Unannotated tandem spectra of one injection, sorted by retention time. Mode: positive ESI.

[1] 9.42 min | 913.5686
mass_to_charge = [913.565,481.258]
h = [999,6]

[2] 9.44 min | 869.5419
mass_to_charge = [869.539,836.413,788.603,729.822,610.722,571.729,491.514,333.661,287.910,268.011,229.212,218.022,209.155,131.082,100.038,84.978,74.882]
h = [999,9,7,8,7,7,8,7,7,7,7,7,7,8,7,7,6]

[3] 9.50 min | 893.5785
mass_to_charge = [893.575,343.966,326.716,173.800,157.044,128.856,89.059,87.867,77.883,66.021]
h = [999,9,13,8,8,8,7,7,8,7]

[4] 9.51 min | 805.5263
mass_to_charge = [805.711,805.651,805.524]
h = [35,41,999]

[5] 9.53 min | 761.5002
mass_to_charge = [761.498]
h = [999]

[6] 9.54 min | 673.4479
mass_to_charge = [673.446]
h = [999]

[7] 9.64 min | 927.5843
mass_to_charge = [927.811,927.737,927.581]
h = [44,45,999]

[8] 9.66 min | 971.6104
mass_to_charge = [971.606,856.608,641.068,610.405,553.404,552.148,494.205,493.015,486.085,336.736,293.740,184.072,169.183,150.859,146.995,146.985,121.016,99.946,87.067,56.046]
h = [999,9,9,10,10,10,9,9,9,9,16,11,8,9,9,10,9,9,8,8]

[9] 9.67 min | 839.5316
mass_to_charge = [839.729,839.530]
h = [27,999]

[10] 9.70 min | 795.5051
mass_to_charge = [795.686,795.632,795.503]
h = [40,34,999]

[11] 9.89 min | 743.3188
mass_to_charge = [725.408,663.461,615.408,601.420,543.217,531.376,487.350,455.163,411.135,367.110,345.702,323.085,244.300,135.177,107.935,93.934]
h = [239,999,389,314,443,105,154,204,151,94,95,322,135,92,105,95]

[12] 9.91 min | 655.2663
mass_to_charge = [638.359,637.356,612.335,607.854,585.557,576.410,575.411,527.354,513.368,455.163,429.721,429.046,411.135,387.282,367.110,345.306,323.085,268.713,264.160,238.190,197.835,152.849]
h = [103,148,61,56,56,132,999,639,144,509,63,54,101,62,118,56,57,53,55,53,54,60]

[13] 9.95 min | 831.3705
mass_to_charge = [813.449,774.242,751.513,703.442,689.476,663.447,631.265,619.430,575.404,543.209,531.373,499.182,487.353,455.160,411.136,393.206,367.111,323.084,305.154,299.784,281.756,184.072]
h = [118,41,999,133,136,58,188,69,72,70,78,84,77,161,249,72,311,110,68,57,42,41]

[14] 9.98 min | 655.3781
mass_to_charge = [655.375,638.369,637.372,576.412,575.410,557.393,531.379,528.358,527.352,514.377,513.369,490.184,456.168,455.162,411.138,367.111,323.084,279.060,217.103,110.105,85.870,76.073]
h = [999,103,87,337,756,37,27,65,649,42,106,25,115,481,47,80,55,32,49,24,25,26]

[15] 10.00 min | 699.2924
mass_to_charge = [619.435,572.380,571.378,499.189,371.031,261.130,241.215]
h = [97,35,999,49,129,56,79]

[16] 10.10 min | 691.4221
mass_to_charge = [691.432,655.389,595.017,589.697,542.775,499.498,394.043,375.154,363.160,357.145,304.233,303.229,301.840,249.931,237.042,230.053,169.025,166.996,133.084,124.999,89.059,60.888]
h = [999,24,9,10,9,9,10,11,171,154,22,28,9,9,10,9,32,10,15,42,33,9]

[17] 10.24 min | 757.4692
mass_to_charge = [757.466,630.415,463.247,184.074]
h = [999,10,7,14]

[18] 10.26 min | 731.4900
mass_to_charge = [731.487,488.144,372.861,233.887,60.919]
h = [999,6,6,6,5]

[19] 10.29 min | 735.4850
mass_to_charge = [735.483]
h = [999]

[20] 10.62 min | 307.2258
mass_to_charge = [307.228,275.200,257.189,247.205,237.147,205.121,179.142,177.127,165.127,163.111,151.111,149.096,145.101,123.080,121.101,119.085,113.095,109.101,95.085,95.049,85.101,81.069]
h = [591,663,133,193,113,100,99,104,999,486,139,144,114,193,97,105,192,171,312,160,189,249]

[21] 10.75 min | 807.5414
mass_to_charge = [807.539]
h = [999]

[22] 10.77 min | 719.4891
mass_to_charge = [719.487]
h = [999]

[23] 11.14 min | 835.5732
mass_to_charge = [835.768,835.704,835.570]
h = [33,32,999]

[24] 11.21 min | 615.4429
mass_to_charge = [615.566,615.526,615.441]
h = [33,29,999]

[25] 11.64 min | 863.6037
mass_to_charge = [863.609,849.472,803.976,586.033,575.346,503.004,448.023,385.176,227.200,171.198,110.934,54.027]
h = [999,56,56,51,56,66,53,480,74,62,53,60]

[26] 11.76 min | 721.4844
mass_to_charge = [721.482,599.708,593.430,524.876,495.288,493.274,469.274,467.259,397.272,385.174,334.031,309.242,309.173,293.185,285.242,263.195,259.899,243.083,241.175,201.149,184.186,161.132]
h = [999,28,46,29,121,302,473,250,321,26,29,52,25,32,67,26,25,26,26,29,26,33]

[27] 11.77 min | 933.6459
mass_to_charge = [933.642,789.936,789.439,522.706,473.884,437.230,433.271,424.725,405.683,227.200,183.924,60.970]
h = [999,6,6,5,5,8,6,6,5,6,5,5]

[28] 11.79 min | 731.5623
mass_to_charge = [731.560,474.377,438.236,437.236,385.176,371.163,144.101,133.086]
h = [999,10,5,17,18,10,6,6]

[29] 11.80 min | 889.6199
mass_to_charge = [889.834,889.764,889.617]
h = [36,36,999]

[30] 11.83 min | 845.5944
mass_to_charge = [845.591]
h = [999]

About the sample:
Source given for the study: environmental samples
Mass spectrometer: LTQ Orbitrap Elite
Study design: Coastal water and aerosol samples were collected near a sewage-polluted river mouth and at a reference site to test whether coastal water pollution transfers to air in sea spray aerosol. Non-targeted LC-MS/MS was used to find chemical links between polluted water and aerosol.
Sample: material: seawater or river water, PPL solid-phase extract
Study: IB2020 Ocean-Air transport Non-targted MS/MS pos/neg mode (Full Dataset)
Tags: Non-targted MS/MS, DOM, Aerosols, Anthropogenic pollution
